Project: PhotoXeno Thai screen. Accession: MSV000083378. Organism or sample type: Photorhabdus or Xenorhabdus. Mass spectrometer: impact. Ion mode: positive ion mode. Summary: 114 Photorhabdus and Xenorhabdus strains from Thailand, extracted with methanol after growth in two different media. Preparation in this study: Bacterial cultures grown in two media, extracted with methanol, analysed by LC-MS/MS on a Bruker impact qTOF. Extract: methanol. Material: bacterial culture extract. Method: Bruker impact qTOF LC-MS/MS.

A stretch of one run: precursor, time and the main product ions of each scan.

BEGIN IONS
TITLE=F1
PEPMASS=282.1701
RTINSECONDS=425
105.033 89
191.085 555
192.093 840
193.097 130
202.078 201
203.085 281
204.091 175
205.101 106
220.088 999
221.091 165
END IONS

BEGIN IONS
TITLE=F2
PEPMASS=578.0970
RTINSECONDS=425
102.066 409
124.080 494
133.085 999
146.093 278
155.099 449
177.112 639
199.125 239
221.138 343
243.151 161
265.165 177
END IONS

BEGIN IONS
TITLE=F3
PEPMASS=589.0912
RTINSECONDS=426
102.066 443
124.080 512
133.085 999
146.093 331
155.099 434
168.107 176
177.112 737
199.125 266
221.138 382
243.151 176
END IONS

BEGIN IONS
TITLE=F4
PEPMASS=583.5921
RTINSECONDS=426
102.067 394
124.080 457
133.085 999
144.076 245
146.093 467
155.099 313
166.090 183
177.112 602
221.139 263
303.099 189
END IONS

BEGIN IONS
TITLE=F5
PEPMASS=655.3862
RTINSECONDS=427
102.066 463
124.081 268
133.085 999
134.026 172
144.077 386
146.094 171
166.090 371
177.113 476
188.103 177
339.190 266
END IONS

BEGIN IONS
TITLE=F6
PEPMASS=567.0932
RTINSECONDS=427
102.066 429
124.080 440
133.085 999
144.077 277
146.093 267
155.099 366
177.112 805
199.125 289
221.139 266
313.030 223
END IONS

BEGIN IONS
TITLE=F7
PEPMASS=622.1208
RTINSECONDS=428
102.066 353
124.080 474
133.085 999
146.093 330
155.098 324
168.107 168
177.112 679
199.125 310
221.139 354
243.152 183
END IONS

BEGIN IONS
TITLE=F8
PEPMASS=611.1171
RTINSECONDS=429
102.066 424
124.080 456
133.085 999
146.093 294
155.099 382
168.107 201
177.112 668
199.126 262
221.138 359
243.151 231
END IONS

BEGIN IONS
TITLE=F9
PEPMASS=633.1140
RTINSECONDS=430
102.066 403
124.080 413
133.085 999
146.093 308
155.099 348
168.106 157
177.112 688
199.125 266
221.138 355
243.151 155
END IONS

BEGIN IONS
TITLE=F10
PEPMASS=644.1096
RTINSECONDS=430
102.066 346
124.080 431
133.085 999
146.093 280
155.098 304
168.107 165
177.112 692
199.125 224
221.138 312
243.152 168
END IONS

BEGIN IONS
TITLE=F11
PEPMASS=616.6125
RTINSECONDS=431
102.066 373
124.079 381
133.085 999
144.076 268
146.093 383
155.098 356
166.090 223
177.112 709
199.125 190
221.138 350
END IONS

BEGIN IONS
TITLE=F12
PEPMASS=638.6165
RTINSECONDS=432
102.066 304
124.080 386
133.085 999
144.076 189
146.093 348
155.098 297
166.090 234
177.112 744
199.125 219
221.139 352
END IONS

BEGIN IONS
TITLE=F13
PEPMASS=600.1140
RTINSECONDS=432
102.066 240
124.079 336
133.085 775
144.076 179
146.093 294
168.106 175
177.112 364
199.126 208
326.244 999
439.325 186
END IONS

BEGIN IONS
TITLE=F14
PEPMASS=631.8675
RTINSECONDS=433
102.066 353
124.080 412
133.085 999
146.093 270
155.099 361
177.112 906
199.124 301
221.139 413
629.277 937
630.280 257
END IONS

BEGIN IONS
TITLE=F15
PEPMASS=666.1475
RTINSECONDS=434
102.066 374
124.080 515
133.085 999
146.093 311
155.099 407
168.107 162
177.112 758
199.125 296
221.139 425
265.165 183
END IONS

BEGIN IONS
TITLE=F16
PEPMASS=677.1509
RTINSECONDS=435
102.066 368
124.080 466
133.085 999
146.094 311
155.098 351
168.107 213
177.112 739
199.126 309
221.138 351
265.165 241
END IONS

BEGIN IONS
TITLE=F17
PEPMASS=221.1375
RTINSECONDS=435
95.048 122
95.084 111
105.070 250
115.056 141
142.039 117
165.072 102
189.070 184
191.086 999
192.091 320
204.095 102
END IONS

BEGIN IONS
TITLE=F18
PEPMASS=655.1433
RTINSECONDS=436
102.066 241
124.080 357
133.085 999
146.093 392
155.098 301
168.107 287
177.112 776
221.138 314
243.151 206
339.047 770
END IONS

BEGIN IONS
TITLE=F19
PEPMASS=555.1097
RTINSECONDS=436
102.066 513
124.080 533
133.085 999
146.093 374
155.099 339
166.090 145
168.107 188
177.112 663
199.125 268
221.138 272
END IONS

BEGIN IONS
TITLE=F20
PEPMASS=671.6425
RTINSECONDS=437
102.066 304
124.080 420
133.085 999
146.093 360
155.098 290
166.090 228
177.112 593
199.125 260
210.116 224
221.138 269
END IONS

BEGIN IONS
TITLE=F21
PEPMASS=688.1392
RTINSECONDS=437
102.066 326
124.080 293
133.085 999
146.093 374
155.098 295
168.106 198
177.113 617
199.126 300
221.138 373
243.152 253
END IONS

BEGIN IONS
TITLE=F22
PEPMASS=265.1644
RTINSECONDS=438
97.967 394
105.068 546
117.068 511
128.061 646
129.069 617
131.047 447
183.092 681
191.084 999
192.092 658
220.088 705
END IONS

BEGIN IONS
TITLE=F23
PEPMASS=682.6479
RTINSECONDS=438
102.066 210
124.080 274
133.085 999
144.077 181
146.093 217
155.098 244
177.112 435
188.104 179
221.138 216
351.188 157
END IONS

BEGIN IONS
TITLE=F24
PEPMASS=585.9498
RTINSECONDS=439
102.066 456
124.080 497
133.085 999
146.093 346
155.099 310
168.107 158
177.112 606
199.125 211
221.138 267
243.151 139
END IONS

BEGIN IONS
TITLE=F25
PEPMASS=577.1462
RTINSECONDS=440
102.066 440
124.080 573
133.085 999
146.093 329
155.098 312
168.107 195
177.112 628
199.125 222
221.138 288
265.165 153
END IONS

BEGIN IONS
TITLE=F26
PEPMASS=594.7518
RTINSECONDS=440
102.066 499
124.080 550
133.085 999
146.093 395
155.099 309
168.107 174
177.112 650
199.125 256
221.138 289
265.164 147
END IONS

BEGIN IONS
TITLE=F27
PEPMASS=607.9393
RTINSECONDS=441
102.066 466
124.080 519
133.085 999
146.093 359
155.098 301
168.107 193
177.112 665
199.125 186
221.139 280
243.151 129
END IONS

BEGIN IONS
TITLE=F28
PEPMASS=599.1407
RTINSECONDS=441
102.066 467
124.080 522
133.085 999
146.093 359
155.098 313
168.107 192
177.112 641
199.125 250
221.138 284
265.165 138
END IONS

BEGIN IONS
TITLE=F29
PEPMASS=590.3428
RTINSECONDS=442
102.067 522
124.080 584
133.085 999
146.093 439
155.098 396
166.090 226
177.112 674
188.103 190
199.125 208
221.139 345
END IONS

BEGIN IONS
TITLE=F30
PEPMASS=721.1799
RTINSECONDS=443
124.080 99
133.086 214
157.065 999
158.068 88
177.112 147
547.170 420
548.172 172
549.183 117
563.190 91
565.184 104
END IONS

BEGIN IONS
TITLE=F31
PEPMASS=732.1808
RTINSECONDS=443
102.067 332
124.079 432
133.085 876
146.094 358
157.065 270
166.089 320
177.112 999
221.140 317
405.101 538
423.110 416
END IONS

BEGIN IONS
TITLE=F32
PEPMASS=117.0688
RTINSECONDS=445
115.055 999
117.068 194
END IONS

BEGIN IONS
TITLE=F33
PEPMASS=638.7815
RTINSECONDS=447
102.066 352
124.080 457
133.085 999
146.093 313
155.099 328
168.107 226
177.112 673
199.126 200
221.138 343
265.165 175
END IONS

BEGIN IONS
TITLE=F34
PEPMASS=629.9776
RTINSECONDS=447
102.066 395
124.080 499
133.085 999
144.076 225
146.093 345
155.098 306
166.090 243
177.113 596
188.102 226
221.138 283
END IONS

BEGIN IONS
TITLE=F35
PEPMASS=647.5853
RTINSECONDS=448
102.066 378
124.080 482
133.085 999
144.076 244
146.093 263
155.098 257
166.090 294
177.112 630
188.104 272
221.138 263
END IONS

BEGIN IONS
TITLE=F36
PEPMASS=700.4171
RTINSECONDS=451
102.066 370
124.080 419
133.085 999
144.076 237
146.093 287
155.099 260
166.090 186
177.112 589
199.125 237
221.138 347
END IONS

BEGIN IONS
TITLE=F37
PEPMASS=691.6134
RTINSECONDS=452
102.066 325
124.079 530
133.086 999
144.076 314
146.093 455
155.098 267
166.090 302
177.112 647
210.116 251
221.138 378
END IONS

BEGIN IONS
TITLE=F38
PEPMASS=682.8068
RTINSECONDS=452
102.066 324
124.079 355
133.085 999
146.093 246
155.098 215
166.090 178
177.112 615
188.104 160
221.139 245
265.164 165
END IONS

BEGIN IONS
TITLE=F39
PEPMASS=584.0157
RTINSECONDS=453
102.066 638
124.080 619
133.085 999
146.093 419
155.098 284
166.090 209
168.107 249
177.112 599
221.139 309
299.165 389
END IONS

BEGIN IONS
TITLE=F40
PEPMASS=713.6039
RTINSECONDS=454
102.066 325
124.079 294
133.085 999
144.077 185
146.093 252
155.098 240
177.112 628
188.103 256
199.125 202
221.138 291
END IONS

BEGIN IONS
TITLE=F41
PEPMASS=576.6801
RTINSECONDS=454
102.066 57
124.080 71
133.085 119
146.093 49
155.098 33
177.112 73
221.139 34
299.165 999
300.168 162
301.164 44
END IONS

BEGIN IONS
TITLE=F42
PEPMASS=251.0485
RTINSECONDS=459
103.053 171
104.059 60
105.069 999
106.072 92
115.053 87
115.959 58
141.070 87
178.079 61
181.067 64
225.092 220
END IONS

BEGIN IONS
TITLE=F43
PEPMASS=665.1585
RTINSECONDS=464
102.066 589
124.080 564
133.085 999
144.077 280
146.094 283
155.098 118
166.090 230
177.112 339
188.104 217
351.083 203
END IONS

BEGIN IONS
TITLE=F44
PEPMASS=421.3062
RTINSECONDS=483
147.090 45
149.023 63
165.101 68
193.097 716
194.101 94
232.134 39
403.295 999
404.298 249
405.304 44
421.305 140
END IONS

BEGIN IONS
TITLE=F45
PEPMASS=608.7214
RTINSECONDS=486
102.066 801
117.090 141
124.080 754
133.085 999
144.076 201
146.093 335
155.098 173
166.090 151
168.107 117
177.112 443
END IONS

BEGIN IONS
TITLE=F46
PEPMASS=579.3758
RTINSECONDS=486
102.066 521
124.080 595
133.085 999
144.076 177
146.093 441
155.098 273
168.107 215
177.112 597
199.125 165
221.138 248
END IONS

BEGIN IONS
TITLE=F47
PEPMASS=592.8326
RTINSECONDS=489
102.066 692
111.071 80
117.090 91
124.080 644
133.085 999
146.093 380
155.098 201
168.108 80
177.112 304
315.160 427
END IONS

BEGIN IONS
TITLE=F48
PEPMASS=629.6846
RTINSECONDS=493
102.066 771
117.090 136
124.080 651
133.085 999
144.077 108
146.093 347
155.099 147
166.090 93
168.107 97
177.112 291
END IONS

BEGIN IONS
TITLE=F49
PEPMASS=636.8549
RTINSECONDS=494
102.066 418
117.090 195
124.080 595
133.085 999
146.093 391
155.098 277
168.107 249
177.112 622
199.125 214
221.139 278
END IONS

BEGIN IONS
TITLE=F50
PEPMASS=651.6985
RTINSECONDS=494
102.066 791
117.090 125
124.079 605
133.085 999
144.076 221
146.093 234
155.099 163
166.090 115
168.107 122
177.112 409
END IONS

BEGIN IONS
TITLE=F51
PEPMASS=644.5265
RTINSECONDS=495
102.066 674
117.090 158
124.080 554
133.085 999
144.076 220
146.093 328
155.098 131
166.090 198
168.108 119
177.112 463
END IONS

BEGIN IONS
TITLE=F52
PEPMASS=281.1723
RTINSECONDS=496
190.078 142
191.086 603
192.093 990
193.097 215
202.078 295
203.085 298
204.092 193
205.100 143
220.088 999
221.093 155
END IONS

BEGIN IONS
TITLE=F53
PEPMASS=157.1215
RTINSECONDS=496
115.054 783
116.057 183
127.053 655
128.061 999
129.068 543
152.062 494
153.069 590
154.076 428
155.061 473
155.085 601
END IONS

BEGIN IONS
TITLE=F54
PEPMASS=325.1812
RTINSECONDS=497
103.054 68
115.054 51
117.069 550
118.072 50
120.080 999
121.084 82
155.085 47
166.087 190
298.046 37
325.181 419
END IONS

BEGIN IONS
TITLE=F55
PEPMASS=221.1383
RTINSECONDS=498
105.068 296
107.051 172
115.053 490
121.101 194
131.086 172
165.072 157
189.071 457
190.077 329
191.086 999
192.094 252
END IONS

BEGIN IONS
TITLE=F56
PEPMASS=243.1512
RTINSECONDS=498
103.053 160
105.069 999
107.048 134
120.080 129
135.043 196
163.076 113
165.071 132
211.076 170
212.083 352
213.089 152
END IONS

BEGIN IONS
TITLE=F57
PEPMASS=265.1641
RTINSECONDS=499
105.036 372
105.069 772
128.062 765
129.070 648
155.085 730
183.088 386
191.085 999
192.091 407
203.084 455
220.085 523
END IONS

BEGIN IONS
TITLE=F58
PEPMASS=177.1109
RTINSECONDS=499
115.053 571
116.061 147
117.069 999
127.055 173
128.061 320
129.069 234
153.069 495
155.059 135
155.086 245
165.070 200
END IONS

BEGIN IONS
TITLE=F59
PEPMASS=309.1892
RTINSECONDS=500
105.026 155
128.061 234
141.068 131
143.086 413
149.017 340
153.073 113
155.085 999
183.078 161
227.065 118
289.066 107
END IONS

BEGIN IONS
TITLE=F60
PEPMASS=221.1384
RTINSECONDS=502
103.053 130
115.054 400
117.069 137
128.061 235
141.069 399
155.087 137
165.070 149
189.069 208
191.085 999
192.091 387
END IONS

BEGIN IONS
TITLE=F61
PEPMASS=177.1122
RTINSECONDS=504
115.053 999
116.060 160
117.069 310
128.061 518
129.067 378
152.062 253
153.070 532
155.061 382
155.085 569
165.070 382
END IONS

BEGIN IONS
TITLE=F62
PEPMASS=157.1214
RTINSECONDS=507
115.053 916
117.067 183
127.054 447
128.061 999
129.069 680
152.061 508
153.069 879
154.075 315
155.060 632
155.085 816
END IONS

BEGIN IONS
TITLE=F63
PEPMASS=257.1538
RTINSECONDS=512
111.043 466
115.053 628
117.069 999
118.073 218
128.061 313
129.069 412
157.065 284
183.091 245
254.082 569
257.153 562
END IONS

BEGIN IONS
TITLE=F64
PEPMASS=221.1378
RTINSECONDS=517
105.068 189
109.075 162
129.008 185
135.043 215
162.020 166
189.073 256
190.079 219
191.085 999
192.092 419
202.077 189
END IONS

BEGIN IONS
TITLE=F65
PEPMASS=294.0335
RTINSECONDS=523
98.982 471
103.052 301
115.956 363
119.992 585
142.031 295
190.032 999
192.093 460
220.088 386
225.088 324
253.123 601
END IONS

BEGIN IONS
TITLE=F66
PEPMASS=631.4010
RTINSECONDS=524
99.079 144
102.066 726
117.090 157
124.080 620
133.086 999
146.093 345
155.098 193
166.089 180
168.107 151
177.112 436
END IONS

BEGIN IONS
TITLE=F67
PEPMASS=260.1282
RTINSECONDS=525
107.048 827
108.051 666
135.043 621
136.047 540
153.065 582
166.074 509
167.082 271
168.088 421
178.074 310
214.094 999
END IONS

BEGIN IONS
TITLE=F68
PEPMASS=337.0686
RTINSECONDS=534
95.087 122
99.054 701
105.068 126
111.054 999
112.057 132
113.095 81
125.070 116
278.248 271
321.253 777
322.260 196
END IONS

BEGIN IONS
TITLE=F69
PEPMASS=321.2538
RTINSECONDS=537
99.053 301
105.069 329
111.055 999
113.095 279
117.069 285
132.031 234
148.992 212
151.083 218
271.148 212
321.253 530
END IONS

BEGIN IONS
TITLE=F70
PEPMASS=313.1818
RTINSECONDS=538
155.086 233
224.047 252
252.041 246
253.049 160
254.058 769
255.062 213
271.061 999
282.052 893
285.040 327
300.063 565
END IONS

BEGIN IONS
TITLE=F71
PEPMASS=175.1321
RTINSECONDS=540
96.994 109
102.044 130
115.006 211
115.053 416
117.069 999
127.054 149
128.060 273
129.069 168
131.000 186
155.058 158
END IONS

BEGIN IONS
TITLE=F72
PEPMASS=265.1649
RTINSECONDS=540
97.967 786
98.973 400
105.069 999
107.085 588
125.000 633
128.062 509
135.080 465
183.092 465
184.093 317
191.088 336
END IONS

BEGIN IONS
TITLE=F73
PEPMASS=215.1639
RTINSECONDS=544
95.049 272
105.069 642
107.049 333
114.093 254
123.043 678
154.070 345
166.124 260
173.059 593
191.086 999
192.091 884
END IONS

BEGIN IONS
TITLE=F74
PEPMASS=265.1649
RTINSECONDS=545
105.069 553
107.084 651
110.974 369
119.085 553
135.078 999
141.037 343
169.053 522
183.091 528
192.091 461
220.087 599
END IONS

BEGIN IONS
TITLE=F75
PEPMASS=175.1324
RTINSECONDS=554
115.053 648
116.060 176
117.003 181
117.068 500
118.074 209
122.039 176
128.061 999
129.068 373
130.070 198
168.921 187
END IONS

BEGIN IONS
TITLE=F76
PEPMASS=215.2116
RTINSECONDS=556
98.058 148
103.056 144
107.048 346
152.061 317
158.191 999
159.195 141
165.070 188
167.086 216
191.086 366
215.212 970
END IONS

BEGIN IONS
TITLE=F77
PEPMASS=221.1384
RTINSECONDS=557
95.084 223
96.937 403
105.069 517
115.054 324
136.956 250
165.073 197
190.078 202
191.085 999
192.094 561
193.091 245
END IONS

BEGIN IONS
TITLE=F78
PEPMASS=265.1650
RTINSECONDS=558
103.053 185
107.048 895
123.044 115
135.043 714
152.061 308
165.070 321
167.085 147
177.071 156
195.080 162
213.091 999
END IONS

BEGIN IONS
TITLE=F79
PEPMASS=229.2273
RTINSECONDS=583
125.069 19
172.206 573
173.210 59
229.227 999
END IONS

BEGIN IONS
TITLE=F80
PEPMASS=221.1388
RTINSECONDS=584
96.937 180
103.054 206
115.049 193
115.960 171
144.023 193
145.005 159
179.970 167
191.086 999
192.089 832
202.081 176
END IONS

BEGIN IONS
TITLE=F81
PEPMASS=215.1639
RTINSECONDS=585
101.948 248
105.069 993
107.048 294
115.054 529
117.068 542
128.026 229
143.088 379
154.074 418
191.086 999
192.095 353
END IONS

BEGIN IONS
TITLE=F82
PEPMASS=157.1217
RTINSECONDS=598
100.073 298
103.051 242
107.071 199
114.973 199
115.055 453
115.074 180
116.975 304
117.065 186
142.062 254
144.080 999
END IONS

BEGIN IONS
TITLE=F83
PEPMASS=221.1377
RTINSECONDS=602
105.069 396
107.048 130
115.066 192
135.044 126
139.095 126
165.068 126
166.071 207
191.086 999
192.092 714
203.085 174
END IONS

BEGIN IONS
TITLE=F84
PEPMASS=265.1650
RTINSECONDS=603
103.052 423
105.069 943
117.057 298
118.961 298
126.979 347
129.069 999
131.046 312
183.092 381
191.085 493
192.093 395
END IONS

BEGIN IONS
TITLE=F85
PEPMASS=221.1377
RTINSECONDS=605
105.068 580
115.055 329
121.066 335
132.992 251
165.070 257
189.069 335
190.079 293
191.085 969
192.091 999
204.090 221
END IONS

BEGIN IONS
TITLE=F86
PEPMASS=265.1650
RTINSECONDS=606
98.983 999
105.068 527
106.003 447
124.012 313
133.971 343
183.090 368
191.082 619
221.094 429
261.136 331
262.139 313
END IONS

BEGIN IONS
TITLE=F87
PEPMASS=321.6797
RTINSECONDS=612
120.078 569
188.097 509
197.102 533
239.142 684
248.145 575
262.133 520
282.176 811
295.683 999
296.684 502
304.689 781
END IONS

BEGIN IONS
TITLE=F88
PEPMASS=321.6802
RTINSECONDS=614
131.048 409
197.103 437
217.130 409
239.138 999
262.134 458
265.147 562
283.155 416
295.684 937
304.687 742
313.690 597
END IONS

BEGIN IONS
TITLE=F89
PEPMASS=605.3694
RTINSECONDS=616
102.066 650
117.090 337
124.080 648
133.085 999
146.093 345
155.099 231
166.090 159
168.107 165
177.112 537
221.138 184
END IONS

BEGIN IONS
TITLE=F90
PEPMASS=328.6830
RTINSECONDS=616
104.062 238
115.109 259
186.113 233
205.092 539
263.133 248
270.122 275
284.136 619
304.687 296
312.674 639
321.681 999
END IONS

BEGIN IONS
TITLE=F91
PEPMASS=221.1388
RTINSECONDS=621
114.946 254
117.067 248
120.055 242
129.067 348
135.925 273
165.071 236
190.081 410
191.088 999
192.091 440
203.082 298
END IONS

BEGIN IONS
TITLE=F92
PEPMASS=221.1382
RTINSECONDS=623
105.067 306
113.989 105
115.054 220
130.074 118
142.041 102
152.063 99
165.070 179
179.078 115
191.084 999
192.091 131
END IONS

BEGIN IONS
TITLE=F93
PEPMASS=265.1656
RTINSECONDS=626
118.920 460
136.930 564
152.062 999
165.070 380
195.080 476
197.063 365
198.066 485
220.090 349
226.062 504
254.058 679
END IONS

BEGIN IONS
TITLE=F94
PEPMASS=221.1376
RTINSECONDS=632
97.967 286
131.052 189
138.098 219
142.065 201
146.068 250
153.019 329
189.067 487
190.078 317
191.085 999
192.089 402
END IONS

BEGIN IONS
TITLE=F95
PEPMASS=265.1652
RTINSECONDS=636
105.069 373
117.068 428
136.930 387
165.070 649
167.084 456
194.073 350
211.076 525
212.085 599
213.001 378
227.107 999
END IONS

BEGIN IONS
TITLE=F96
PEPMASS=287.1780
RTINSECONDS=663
105.069 184
106.065 56
117.069 76
120.081 66
135.029 63
180.080 999
181.087 399
190.997 56
196.979 61
205.097 63
END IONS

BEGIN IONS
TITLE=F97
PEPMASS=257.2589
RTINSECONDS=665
128.061 64
129.069 91
152.063 67
156.081 129
167.074 312
173.060 62
183.092 111
200.237 553
201.240 116
257.259 999
END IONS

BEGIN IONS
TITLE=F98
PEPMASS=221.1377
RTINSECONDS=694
96.937 291
103.055 340
105.068 451
118.037 201
122.080 208
123.976 222
137.970 340
165.071 173
190.086 215
191.084 999
END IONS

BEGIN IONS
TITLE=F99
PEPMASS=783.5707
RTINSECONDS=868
99.080 84
117.090 173
133.085 204
144.076 149
166.090 128
177.113 93
393.297 999
394.300 213
413.266 508
414.269 135
END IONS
